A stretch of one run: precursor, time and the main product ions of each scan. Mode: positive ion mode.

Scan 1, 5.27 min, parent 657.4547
m/z	Intensity
657.454	100.0
654.439	3.6
655.437	3.5
601.307	2.7
398.355	2.2
383.247	2.1
481.392	2.1
317.226	2.0
444.400	2.0
613.412	1.9
586.510	1.8
457.355	1.7
535.296	1.7
614.257	1.7

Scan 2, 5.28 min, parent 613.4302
m/z	Intensity
613.429	100.0
611.419	6.4
611.376	3.1
522.565	2.8
609.917	2.3
611.470	2.0
149.060	1.7
267.127	1.7
89.055	1.6
182.115	1.6
355.092	1.6
544.363	1.6
125.028	1.5
127.036	1.5

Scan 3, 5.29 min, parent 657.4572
m/z	Intensity
657.454	100.0
655.475	5.1
653.878	4.5
655.448	4.5
187.096	4.0
341.328	3.6
601.296	3.2
469.290	3.1
213.035	2.8
655.400	2.6
353.241	2.5
398.185	2.5
654.712	2.5
340.132	2.4

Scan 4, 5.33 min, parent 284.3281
m/z	Intensity
133.105	100.0
240.877	96.9
237.931	87.5
247.215	81.3
265.141	78.1
199.098	75.0
243.132	75.0
243.888	62.5
177.107	56.2
260.895	50.0

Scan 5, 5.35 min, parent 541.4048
m/z	Intensity
220.111	100.0
507.354	85.7
440.246	76.2
340.342	71.4
506.320	71.4
123.113	69.1
178.155	69.1
217.103	69.1
311.111	69.1
415.272	66.7
539.473	64.3
407.349	61.9
291.230	59.5
117.088	57.1

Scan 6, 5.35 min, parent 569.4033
m/z	Intensity
569.400	100.0
567.367	6.8
225.116	4.9
201.084	4.7
400.365	4.1
529.240	4.1
341.223	3.9
419.276	3.8
418.779	3.7
487.390	3.7
242.221	3.6
371.132	3.4
567.221	3.4
100.078	3.3

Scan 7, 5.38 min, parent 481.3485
m/z	Intensity
481.349	100.0
397.353	15.6
478.347	15.0
479.326	11.7
351.775	9.6
479.247	9.6
179.143	9.0
339.097	8.4
385.307	8.4
167.066	7.8
223.146	7.8
300.937	7.8
439.172	7.8
443.311	7.8

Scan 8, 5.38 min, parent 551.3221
m/z	Intensity
551.321	100.0
549.365	9.8
549.408	6.2
271.261	6.0
409.282	5.5
549.522	5.5
101.016	5.2
451.281	5.2
383.305	5.0
393.209	4.7
509.326	4.5
433.317	4.3
470.366	4.3
480.233	4.3

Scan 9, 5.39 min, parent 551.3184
m/z	Intensity
551.318	100.0
549.312	20.7
477.241	10.3
548.373	10.0
401.668	7.0
451.279	6.3
549.378	4.6
215.133	4.3
386.287	4.3
213.105	3.9
338.109	3.9
538.415	3.7
204.064	3.6
236.162	3.6

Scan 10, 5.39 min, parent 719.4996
m/z	Intensity
717.509	100.0
716.497	69.1
337.085	40.5
715.503	34.1
244.130	33.3
442.241	28.6
339.113	24.6
165.145	23.0
183.209	21.4
506.515	21.4
626.396	21.4
681.115	20.6
517.205	19.8
389.024	18.3

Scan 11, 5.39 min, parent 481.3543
m/z	Intensity
481.349	100.0
479.340	12.3
479.309	11.5
100.116	11.0
370.320	10.0
479.423	8.4
397.358	7.9
421.332	7.7
301.295	6.6
142.083	6.4
431.408	6.4
445.361	5.9
85.024	5.6
442.336	5.1

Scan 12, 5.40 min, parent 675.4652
m/z	Intensity
675.465	100.0
673.447	14.0
365.129	10.4
337.098	6.8
673.514	6.5
671.462	6.4
672.480	4.5
640.513	3.5
466.394	3.4
222.085	3.0
338.097	3.0
429.232	2.9
488.332	2.9
671.594	2.8

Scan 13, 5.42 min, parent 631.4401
m/z	Intensity
631.438	100.0
629.445	18.0
628.465	9.7
351.214	6.6
303.233	5.5
627.447	5.0
549.116	4.0
335.216	3.9
423.328	3.9
629.352	3.5
351.179	3.4
469.417	3.3
121.095	3.2
363.764	3.2

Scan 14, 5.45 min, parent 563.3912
m/z	Intensity
207.135	100.0
563.392	88.4
165.087	43.5
251.127	37.7
561.132	36.3
267.154	30.7
266.149	27.7
268.163	24.7
283.262	20.8
561.433	20.5
298.137	19.7
249.145	18.6
560.127	16.6
209.114	16.1

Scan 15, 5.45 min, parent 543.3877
m/z	Intensity
543.390	100.0
541.375	9.0
540.341	2.9
507.322	2.8
397.236	2.5
541.846	2.5
509.374	2.3
540.401	2.3
209.068	2.2
515.339	2.1
337.116	2.1
400.258	2.0
485.362	2.0
499.314	2.0

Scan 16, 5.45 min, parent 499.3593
m/z	Intensity
499.362	100.0
497.363	10.1
497.285	8.8
301.148	3.6
497.843	3.2
455.345	3.1
496.402	2.9
418.725	2.8
177.071	2.7
193.860	2.7
188.959	2.6
496.378	2.5
307.175	2.3
435.315	2.3

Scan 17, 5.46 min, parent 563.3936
m/z	Intensity
207.134	100.0
251.124	57.3
298.137	54.6
563.392	42.9
560.411	33.3
267.156	31.8
165.084	28.9
561.410	19.2
208.135	17.2
124.042	16.6
365.268	11.4
166.091	11.2
207.099	11.2
249.152	10.7

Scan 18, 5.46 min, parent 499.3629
m/z	Intensity
499.358	100.0
497.282	17.6
497.361	10.1
496.382	8.0
99.106	5.8
497.232	5.7
484.348	5.1
198.029	4.6
114.062	3.5
189.114	3.3
139.107	3.2
442.227	3.2
449.373	3.1
479.328	3.1

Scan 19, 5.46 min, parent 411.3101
m/z	Intensity
411.310	100.0
383.382	4.8
181.084	4.3
181.110	4.0
268.286	3.2
295.256	3.1
393.349	3.0
145.095	2.8
174.034	2.7
312.911	2.7
391.296	2.7
400.280	2.6
409.329	2.6
109.095	2.5

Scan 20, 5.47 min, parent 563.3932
m/z	Intensity
563.395	100.0
207.134	74.4
298.135	32.6
560.422	27.5
267.153	19.2
207.100	18.2
165.090	17.8
251.124	16.9
561.424	13.0
266.147	10.6
249.147	10.4
561.385	9.3
124.046	9.1
199.124	7.0

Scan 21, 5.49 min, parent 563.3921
m/z	Intensity
207.133	100.0
267.157	72.2
563.391	70.4
298.141	44.1
251.124	34.3
560.425	25.7
165.084	25.0
207.105	23.1
266.148	20.2
249.148	17.6
561.362	17.5
208.137	13.9
265.254	13.1
561.420	10.4

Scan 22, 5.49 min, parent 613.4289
m/z	Intensity
613.428	100.0
611.461	6.0
611.408	5.4
485.362	3.5
592.475	3.2
283.268	3.1
155.133	2.9
434.048	2.9
212.062	2.7
295.242	2.7
263.243	2.5
336.252	2.5
233.121	2.3
549.451	2.3

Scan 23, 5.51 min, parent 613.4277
m/z	Intensity
613.427	100.0
611.455	17.2
611.422	17.0
610.330	10.7
175.141	9.3
342.222	8.8
610.407	8.5
485.369	8.0
141.124	7.3
199.147	7.3
435.212	7.3
472.345	7.3
179.078	7.0
577.480	6.8

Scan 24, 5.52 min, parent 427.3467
m/z	Intensity
425.323	100.0
83.081	49.4
147.112	47.2
239.183	35.9
332.094	35.9
161.135	34.8
167.113	33.7
226.046	31.4
287.256	31.4
153.089	29.2
339.255	29.2
389.350	29.2
255.181	28.1
265.249	28.1

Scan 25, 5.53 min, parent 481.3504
m/z	Intensity
481.352	100.0
479.381	8.6
479.332	6.0
219.158	5.3
304.249	5.2
155.106	4.8
210.151	4.4
133.081	3.7
137.128	3.7
350.196	3.7
443.254	3.7
426.342	3.4
449.063	3.4
264.237	3.2

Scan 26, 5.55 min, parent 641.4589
m/z	Intensity
641.457	100.0
639.472	12.7
639.511	12.6
470.331	8.2
475.353	7.0
638.506	6.3
602.174	5.9
638.420	5.9
273.934	5.8
337.101	5.8
162.903	5.6
282.266	5.6
162.985	5.4
189.158	5.4

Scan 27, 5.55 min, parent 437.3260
m/z	Intensity
437.328	100.0
305.246	11.0
247.171	9.0
419.354	8.5
351.286	8.3
181.120	7.6
421.359	7.3
435.342	6.8
230.164	6.3
277.142	6.3
337.154	6.1
196.969	5.6
215.181	5.6
305.140	5.4

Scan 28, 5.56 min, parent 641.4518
m/z	Intensity
641.451	100.0
639.434	16.5
638.927	15.0
470.383	10.6
595.367	10.6
638.506	10.3
371.268	10.0
638.388	9.4
380.256	8.8
534.920	8.2
638.729	8.2
481.018	7.6
638.870	7.6
185.144	7.4

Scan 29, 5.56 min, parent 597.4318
m/z	Intensity
597.436	100.0
594.410	10.2
497.379	7.4
595.426	6.8
279.241	6.5
595.488	6.5
472.141	5.9
205.831	5.5
148.118	5.3
515.295	5.3
449.346	5.1
147.113	4.9
186.135	4.9
249.184	4.9

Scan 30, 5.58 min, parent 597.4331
m/z	Intensity
597.430	100.0
595.352	12.7
594.449	8.3
595.491	7.1
595.442	6.7
497.152	6.2
84.086	5.6
261.228	5.4
595.402	5.4
89.054	5.2
142.933	5.0
185.037	5.0
295.223	4.8
432.409	4.8

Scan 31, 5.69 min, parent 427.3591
m/z	Intensity
427.361	100.0
205.192	16.1
425.350	14.5
343.257	13.4
413.379	11.3
133.097	10.7
241.196	9.3
232.221	8.8
90.051	7.9
223.155	7.9
242.026	7.5
217.178	7.3
95.083	6.6
112.058	6.6

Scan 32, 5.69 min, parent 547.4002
m/z	Intensity
207.099	100.0
221.115	91.9
331.303	61.3
544.687	58.5
393.269	50.4
411.359	50.4
251.161	49.6
250.158	45.9
268.009	41.4
208.093	36.0
283.157	35.1
191.145	33.3
224.167	30.6
525.247	30.6

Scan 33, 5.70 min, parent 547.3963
m/z	Intensity
207.097	100.0
547.398	50.0
221.115	39.2
235.127	30.6
251.162	30.2
545.364	27.8
411.368	24.3
250.150	15.6
337.222	14.6
377.277	14.6
200.137	13.9
331.302	12.8
191.141	12.5
440.537	12.5

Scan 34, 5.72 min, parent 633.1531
m/z	Intensity
633.151	100.0
357.070	6.3
355.069	6.1
373.097	6.1
223.059	4.9
108.081	4.4
631.436	3.4
147.120	3.1
629.450	3.1
361.031	2.8
295.195	2.7
277.217	2.5
356.058	2.5
397.220	2.5

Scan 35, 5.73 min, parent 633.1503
m/z	Intensity
633.148	100.0
373.101	12.5
357.068	6.2
372.103	5.7
223.065	5.5
355.071	5.0
631.466	4.9
371.107	3.4
631.407	3.4
224.063	3.0
225.061	2.9
356.071	2.9
299.078	2.7
429.099	2.6

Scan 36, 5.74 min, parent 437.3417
m/z	Intensity
437.345	100.0
139.108	6.1
213.120	5.8
239.144	4.4
435.286	4.4
161.134	3.8
326.265	3.7
149.094	3.6
282.192	3.6
191.165	3.4
311.240	3.4
353.255	3.4
419.331	3.4
179.084	3.1

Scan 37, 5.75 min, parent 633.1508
m/z	Intensity
633.153	100.0
631.458	7.2
630.463	6.9
223.067	6.4
371.104	5.9
355.068	4.7
373.095	4.5
629.457	4.2
357.062	4.0
301.055	3.9
393.220	3.8
225.054	3.7
297.085	3.5
117.088	3.3

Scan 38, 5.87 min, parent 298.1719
m/z	Intensity
233.893	100.0
256.917	85.7
137.094	50.0
279.244	46.4
148.966	37.5
121.098	33.9
197.147	33.9

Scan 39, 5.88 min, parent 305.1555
m/z	Intensity
305.157	100.0
282.897	10.5
199.015	7.3
249.217	7.3
85.075	6.3
218.868	6.3
289.159	6.1
303.138	6.1
250.901	5.9
254.164	5.4
235.884	4.9
200.854	4.0

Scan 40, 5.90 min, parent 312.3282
m/z	Intensity
312.327	100.0
147.112	10.7
267.206	9.4
164.117	8.8
149.054	7.8
225.134	7.8
85.058	7.5
233.174	6.8
118.965	6.5
115.958	5.5
249.866	5.5

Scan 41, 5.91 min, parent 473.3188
m/z	Intensity
361.192	100.0
417.255	69.3
473.323	64.4
249.067	20.5
419.262	20.0
418.252	17.8
362.196	13.2
305.129	11.0
305.107	8.8
306.116	7.8
412.248	6.6
249.164	6.3
471.362	6.1
215.173	5.9

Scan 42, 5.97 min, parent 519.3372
m/z	Intensity
403.239	100.0
459.304	76.7
347.175	56.2
348.179	20.5
460.300	19.5
291.115	18.3
404.244	11.2
423.345	10.5
481.284	10.0
171.012	8.3
389.186	8.1
236.059	7.9
182.908	6.9
195.065	6.9

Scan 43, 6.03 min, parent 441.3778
m/z	Intensity
441.373	100.0
231.213	31.1
205.191	24.7
317.259	14.4
237.191	14.2
217.157	11.4
423.373	10.7
95.080	10.0
371.284	9.1
275.183	8.7
159.118	8.2
107.081	7.5
133.095	7.5
357.285	7.3

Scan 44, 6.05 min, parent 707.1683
m/z	Intensity
707.167	100.0
373.100	13.0
371.106	10.4
447.113	9.3
365.137	9.2
372.105	7.3
357.064	6.7
430.091	6.6
356.076	6.4
431.080	5.4
448.120	5.4
355.070	5.1
374.102	4.6
446.122	4.0

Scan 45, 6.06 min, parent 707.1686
m/z	Intensity
707.168	100.0
373.099	20.3
372.100	10.7
224.063	10.2
371.104	7.4
447.123	7.0
429.089	6.9
223.064	6.7
357.069	6.1
355.068	5.3
446.117	5.3
360.026	4.8
300.066	4.6
445.115	4.6

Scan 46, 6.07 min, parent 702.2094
m/z	Intensity
371.101	100.0
355.068	73.1
445.124	68.0
223.061	43.6
359.028	43.0
297.080	41.9
299.063	31.2
429.087	31.2
356.072	25.0
447.116	18.0
373.103	17.2
167.053	15.3
372.106	14.9
430.092	14.5

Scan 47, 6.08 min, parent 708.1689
m/z	Intensity
708.164	100.0
691.381	18.0
365.131	17.0
321.231	16.5
299.068	15.5
397.185	15.5
390.219	15.0
451.333	13.5
706.473	13.5
595.205	13.0
301.085	12.5
375.125	12.0
447.119	12.0
660.432	12.0

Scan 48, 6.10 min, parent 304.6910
m/z	Intensity
171.973	100.0
293.182	82.7
139.983	67.7
191.115	30.8
173.970	29.3
270.189	29.3
273.147	26.3
148.963	25.6
264.886	25.6
166.062	24.1
251.127	24.1
273.193	24.1
281.904	24.1
141.980	23.3

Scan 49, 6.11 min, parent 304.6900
m/z	Intensity
171.980	100.0
116.971	95.4
139.985	84.6
294.179	81.6
252.898	76.9
280.904	76.9
270.913	61.5
188.111	50.8
292.193	49.2
262.885	47.7
173.079	46.1
234.886	43.1
295.184	43.1
175.112	40.0

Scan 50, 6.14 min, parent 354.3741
m/z	Intensity
354.376	100.0
252.131	6.5
352.221	6.3
239.236	6.1
332.874	5.9
309.019	5.5
351.180	5.5
139.142	5.0
284.291	4.4
297.874	4.0
331.300	4.0
332.304	4.0
349.924	4.0
337.168	3.4

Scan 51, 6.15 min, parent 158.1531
m/z	Intensity
158.151	100.0
115.938	10.6
126.966	9.0
135.968	8.3
133.964	8.0
117.954	7.6
147.947	7.0
98.938	5.3

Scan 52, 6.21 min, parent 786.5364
m/z	Intensity
786.534	100.0
365.129	11.8
783.562	10.4
784.559	10.4
469.569	8.6
325.283	7.7
118.094	7.5
115.071	7.0
185.112	7.0
253.170	7.0
724.027	7.0
190.866	6.6
678.075	6.3
732.162	6.3

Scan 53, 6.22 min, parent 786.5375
m/z	Intensity
786.540	100.0
784.595	13.7
783.873	13.1
621.407	12.2
783.605	12.0
215.144	11.1
600.648	10.5
280.173	9.6
337.102	9.3
473.819	9.0
696.237	8.7
272.174	8.5
608.436	8.5
452.726	7.6

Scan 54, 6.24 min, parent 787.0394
m/z	Intensity
787.043	100.0
337.103	26.1
785.524	18.5
783.593	15.5
783.872	14.5
784.600	14.5
559.530	13.2
226.120	12.5
175.136	11.9
426.273	11.9
674.951	11.9
579.524	11.2
621.462	10.9
125.093	10.6

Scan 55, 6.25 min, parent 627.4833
m/z	Intensity
624.035	100.0
627.475	20.8
625.033	18.3
353.960	7.4
260.986	6.9
622.016	6.9
217.123	5.6
214.140	5.1
588.049	4.9
183.135	4.7
277.167	4.6
519.026	4.6
307.197	4.4
621.353	4.4

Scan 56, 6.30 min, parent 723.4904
m/z	Intensity
663.455	100.0
607.394	58.5
664.461	46.9
685.436	46.2
551.331	46.0
665.463	20.8
495.261	19.4
608.395	16.8
496.271	13.8
552.334	8.6
686.443	8.6
703.447	6.0
99.075	5.8
552.391	5.3

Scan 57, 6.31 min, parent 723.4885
m/z	Intensity
663.452	100.0
664.456	44.6
607.392	38.3
685.435	29.3
551.329	25.3
608.400	18.3
665.459	16.4
495.260	15.6
686.442	11.0
552.331	9.5
440.201	6.2
496.265	5.0
439.201	4.7
383.137	3.8

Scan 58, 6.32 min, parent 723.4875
m/z	Intensity
663.454	100.0
664.456	41.6
607.391	30.7
685.434	21.0
551.330	18.6
665.459	15.0
608.396	10.8
686.438	9.0
439.205	8.1
495.268	7.4
552.340	6.0
383.139	5.6
496.273	4.8
663.536	2.2

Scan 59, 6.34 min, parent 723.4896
m/z	Intensity
663.454	100.0
664.458	45.8
607.391	23.3
685.434	21.8
551.330	16.0
665.459	13.7
495.266	13.0
608.394	10.5
686.442	6.1
439.200	5.7
552.333	4.0
609.406	3.6
496.275	2.7
383.139	2.4

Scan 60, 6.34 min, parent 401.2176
m/z	Intensity
352.680	100.0
353.180	36.8
399.308	32.1
353.675	22.1
378.000	20.3
368.002	17.9
337.996	15.3
353.215	12.4
354.837	11.8
262.050	11.2
149.987	10.6
354.671	10.6
357.984	10.6
382.214	10.0

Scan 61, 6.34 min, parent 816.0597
m/z	Intensity
816.064	100.0
814.530	17.3
813.577	16.6
186.122	14.3
812.562	12.3
469.374	11.6
485.115	11.6
635.930	11.6
665.474	11.3
575.500	10.3
663.439	10.0
209.073	9.6
795.529	9.3
806.058	9.3

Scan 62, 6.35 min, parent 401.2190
m/z	Intensity
352.677	100.0
353.676	50.3
353.183	47.4
378.004	42.7
354.178	28.7
368.002	21.6
378.999	20.9
117.957	16.6
391.220	15.6
390.718	14.9
180.976	12.9
369.005	12.4
399.308	11.5
115.962	10.8

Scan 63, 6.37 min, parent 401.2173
m/z	Intensity
352.679	100.0
378.000	41.3
353.679	34.7
390.711	21.2
354.682	20.9
115.959	19.6
360.187	19.6
368.000	15.4
368.992	14.6
387.007	14.6
387.992	13.5
353.184	13.2
373.191	13.0
354.180	12.7

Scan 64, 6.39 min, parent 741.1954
m/z	Intensity
299.064	100.0
503.109	54.0
359.030	50.9
355.072	42.0
504.112	38.3
239.096	33.0
430.093	30.1
415.037	27.7
429.089	24.6
301.058	22.0
300.063	21.4
505.104	20.8
167.054	19.5
357.067	14.7

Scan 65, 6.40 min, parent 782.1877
m/z	Intensity
782.189	100.0
357.073	33.3
355.074	32.9
283.045	28.4
299.084	27.6
301.073	26.7
373.092	24.7
224.068	24.3
778.251	23.5
495.270	21.8
358.066	19.3
374.101	19.3
430.089	18.1
371.093	16.5

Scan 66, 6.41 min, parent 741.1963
m/z	Intensity
299.062	100.0
503.109	66.9
429.089	38.9
359.028	31.0
355.071	26.5
300.060	25.5
239.094	25.2
504.109	22.3
430.090	19.5
415.039	18.9
301.060	18.8
505.107	17.8
149.042	13.3
360.026	12.9

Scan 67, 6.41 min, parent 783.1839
m/z	Intensity
781.185	100.0
783.189	49.5
124.084	14.7
301.053	8.5
374.096	8.5
224.061	8.1
283.045	7.5
664.457	6.7
375.097	6.6
781.542	5.5
195.144	5.4
507.108	5.4
360.018	5.2
117.087	5.1

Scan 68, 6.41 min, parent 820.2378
m/z	Intensity
355.069	100.0
371.100	68.8
299.058	52.3
429.090	40.7
445.124	33.5
503.106	31.5
359.027	30.6
816.556	28.5
356.072	25.2
223.053	23.1
430.088	19.1
357.076	18.4
300.060	16.6
816.065	16.6

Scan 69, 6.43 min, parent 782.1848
m/z	Intensity
782.185	100.0
223.069	25.3
372.097	23.7
371.100	23.4
663.455	22.2
357.069	20.6
338.112	19.6
337.099	18.7
355.079	13.0
446.141	13.0
373.096	12.0
447.118	11.4
358.065	11.1
359.069	10.8

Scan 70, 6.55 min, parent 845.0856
m/z	Intensity
845.077	100.0
575.519	19.6
675.216	16.8
191.141	14.0
217.115	14.0
337.126	14.0
404.863	14.0
166.027	13.5
186.122	13.5
528.715	13.5
758.318	13.5
509.476	13.1
681.607	13.1
842.563	13.1

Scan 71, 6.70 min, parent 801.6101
m/z	Intensity
801.610	100.0
325.228	11.7
227.199	10.7
355.076	9.3
166.128	7.9
471.716	6.9
309.171	6.7
367.288	6.7
255.069	6.4
307.257	6.4
359.012	6.4
359.067	6.4
602.932	6.4
458.810	6.2

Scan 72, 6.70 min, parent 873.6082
m/z	Intensity
873.609	100.0
871.110	16.0
871.629	10.9
555.073	10.1
651.057	10.1
206.136	8.9
851.029	8.9
516.955	8.6
400.015	8.3
606.950	8.3
178.051	8.0
212.110	7.7
448.286	7.7
87.038	7.4

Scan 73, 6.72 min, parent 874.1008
m/z	Intensity
874.103	100.0
872.583	15.6
737.510	12.0
871.826	11.7
871.616	9.8
597.512	9.5
871.112	8.3
206.140	8.0
541.823	8.0
166.112	7.7
158.985	7.1
621.426	7.1
660.332	7.1
781.695	7.1

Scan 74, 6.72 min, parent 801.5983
m/z	Intensity
801.602	100.0
745.518	13.1
175.150	12.5
190.901	12.5
267.178	12.5
797.657	11.2
457.285	10.5
407.305	10.2
456.323	8.9
227.200	8.3
524.096	8.3
273.188	8.0
668.269	8.0
721.086	8.0

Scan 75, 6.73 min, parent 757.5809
m/z	Intensity
757.583	100.0
720.495	13.1
375.070	8.5
186.126	8.0
190.907	8.0
746.545	7.7
157.973	7.5
248.174	7.5
271.025	6.9
325.217	6.9
391.344	6.7
409.276	6.7
427.306	6.7
294.128	6.4

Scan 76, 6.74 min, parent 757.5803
m/z	Intensity
757.580	100.0
227.192	7.0
267.857	6.9
734.838	6.6
325.874	6.2
558.955	6.2
754.508	6.1
159.982	5.6
363.918	5.6
466.296	5.5
360.757	5.3
215.142	4.9
233.040	4.9
400.257	4.7

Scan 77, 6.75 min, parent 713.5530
m/z	Intensity
713.552	100.0
710.552	10.4
711.434	6.4
711.522	6.4
600.903	6.2
563.991	5.8
237.039	5.6
489.810	5.6
595.497	5.6
689.971	5.6
349.009	5.3
176.886	5.1
397.182	5.1
401.243	5.1

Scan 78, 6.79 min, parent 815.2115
m/z	Intensity
355.070	100.0
300.059	33.1
299.066	31.5
239.087	30.5
357.070	26.4
359.029	25.4
417.035	22.5
373.079	21.2
301.066	20.6
356.073	20.6
281.048	20.3
429.091	14.5
207.030	13.5
503.106	12.2

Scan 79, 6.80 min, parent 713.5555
m/z	Intensity
713.552	100.0
288.159	11.0
365.245	9.0
473.030	8.7
711.244	8.4
618.545	8.1
670.281	8.1
200.967	7.5
239.164	7.5
123.077	6.9
235.896	6.9
626.056	6.9
352.177	6.6
394.026	6.6

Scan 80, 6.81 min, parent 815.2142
m/z	Intensity
355.068	100.0
299.060	51.6
356.070	36.9
239.091	34.5
429.092	21.5
281.048	20.4
300.059	15.9
357.074	13.1
503.105	12.1
301.064	11.9
415.038	10.8
285.016	9.4
373.084	9.3
504.110	8.7

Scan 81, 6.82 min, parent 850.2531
m/z	Intensity
355.066	100.0
371.101	79.0
372.101	54.3
445.122	54.0
299.065	47.4
429.085	47.1
285.009	34.2
373.097	34.2
356.067	29.3
446.117	28.1
359.031	24.4
281.049	21.3
357.064	19.8
430.082	19.5

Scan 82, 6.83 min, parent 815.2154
m/z	Intensity
355.072	100.0
299.062	79.2
356.069	78.3
357.070	63.2
503.111	31.4
577.126	31.4
239.093	28.5
429.092	25.8
415.036	21.7
373.082	20.8
504.115	18.7
281.054	16.6
579.139	16.6
300.063	16.3

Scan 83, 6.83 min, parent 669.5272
m/z	Intensity
669.524	100.0
234.167	8.6
233.150	8.1
483.148	7.9
286.880	7.7
115.967	7.0
185.124	5.9
360.029	5.9
386.176	5.6
520.965	5.4
646.875	5.2
427.252	4.7
181.134	4.5
319.081	4.5

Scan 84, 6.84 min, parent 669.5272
m/z	Intensity
669.530	100.0
538.203	9.4
233.151	8.0
355.067	7.2
435.140	7.0
440.316	7.0
620.234	7.0
403.136	6.7
388.781	6.4
113.128	6.1
241.124	6.1
261.108	6.1
429.075	6.1
498.000	6.1

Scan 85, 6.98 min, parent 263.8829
m/z	Intensity
262.136	100.0
252.907	17.7
244.892	11.5
235.908	10.7
191.899	9.7
131.062	8.3
228.985	7.8
85.071	7.3
253.914	6.5
256.888	6.5
220.063	6.2
212.880	6.0
116.961	5.7
219.994	5.7

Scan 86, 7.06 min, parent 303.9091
m/z	Intensity
280.904	100.0
252.902	55.0
282.893	50.0
261.903	38.3
298.913	32.5
234.893	30.0
293.934	27.5
270.938	26.7
251.916	25.8
217.885	23.3
218.894	23.3
270.911	23.3
279.918	23.3
239.116	22.5

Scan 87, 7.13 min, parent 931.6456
m/z	Intensity
931.653	100.0
929.674	35.8
446.309	12.0
235.958	11.7
891.812	11.7
564.037	10.2
928.744	9.9
546.385	9.1
115.068	8.8
467.316	8.8
618.051	8.4
795.561	8.4
98.065	8.0
438.286	8.0

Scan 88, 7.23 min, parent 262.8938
m/z	Intensity
261.131	100.0
233.902	9.6
238.871	6.9
116.968	5.6
215.886	4.7
235.893	4.4
243.885	4.4
257.888	3.6
230.870	3.2
240.898	3.1
148.962	2.8
236.905	2.7
118.957	2.6
192.873	2.5

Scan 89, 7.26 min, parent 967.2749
m/z	Intensity
371.102	100.0
355.069	62.4
429.091	60.2
445.120	45.4
372.100	33.6
430.092	29.0
446.125	29.0
373.105	27.0
299.063	25.0
223.058	24.4
297.078	20.6
889.241	19.4
415.038	16.4
357.067	14.0

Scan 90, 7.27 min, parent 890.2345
m/z	Intensity
429.088	100.0
355.067	96.9
239.095	56.0
430.089	52.2
359.028	41.3
356.066	41.0
299.065	40.3
357.064	25.2
503.106	22.9
225.046	21.5
281.055	19.1
285.000	17.1
360.029	16.4
355.109	15.4

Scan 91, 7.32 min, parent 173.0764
m/z	Intensity
173.076	100.0
151.933	17.7
133.924	7.9
158.951	7.6
103.939	7.3
159.980	5.7

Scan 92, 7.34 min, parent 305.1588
m/z	Intensity
305.157	100.0
280.900	11.2
252.905	7.2
282.878	6.5
262.883	5.5
281.913	5.2
233.895	4.8
281.890	4.7
303.177	4.7
245.886	4.2
298.906	3.6
236.911	3.5
164.068	3.4
254.903	3.2

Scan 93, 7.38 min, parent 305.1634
m/z	Intensity
280.903	100.0
282.072	24.2
281.900	20.1
251.855	19.5
282.894	19.5
194.881	18.8
262.885	18.1
265.965	18.1
200.906	17.4
303.142	17.4
233.056	16.8
211.912	16.1
262.110	16.1
298.901	16.1

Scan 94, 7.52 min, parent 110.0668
m/z	Intensity
97.006	100.0
87.000	97.6
88.000	91.0
96.005	64.9
106.012	39.1
77.994	23.3
99.940	9.7
99.016	6.2
100.940	6.2
90.942	5.4
102.952	5.4
88.124	5.2
98.010	4.5
87.065	4.3

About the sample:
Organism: Homo sapiens
MS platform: maXis
Material: feces
Clinical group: healthy
Data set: DrugMetabolism
Tags: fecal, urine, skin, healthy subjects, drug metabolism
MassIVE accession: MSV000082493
